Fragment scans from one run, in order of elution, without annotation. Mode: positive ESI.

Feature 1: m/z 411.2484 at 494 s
411.2486: 41, 326.2154: 11, 325.2115: 100, 131.0080: 5

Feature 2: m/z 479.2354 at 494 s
412.2516: 9, 411.2486: 87, 326.2147: 10, 325.2115: 100, 131.0081: 3

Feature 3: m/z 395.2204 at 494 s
349.1900: 65, 331.1782: 96, 203.0215: 35, 189.0059: 100, 187.0268: 31, 177.0058: 59, 174.9902: 76, 173.0111: 59, 158.9950: 42, 116.9721: 46

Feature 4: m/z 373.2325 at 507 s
373.2327: 100, 301.2108: 60, 116.9922: 3, 90.9767: 12

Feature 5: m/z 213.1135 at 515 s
213.1137: 100, 204.1252: 2, 197.1109: 3, 195.1323: 2, 164.0514: 2, 149.9404: 4, 145.0433: 3, 129.0479: 3, 88.0758: 22, 82.8863: 2

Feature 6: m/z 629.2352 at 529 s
356.0717: 10, 355.0698: 13, 343.1039: 29, 332.1060: 4, 331.1029: 100, 299.0606: 10, 285.0091: 10, 225.0435: 4, 223.0645: 9, 91.0574: 26
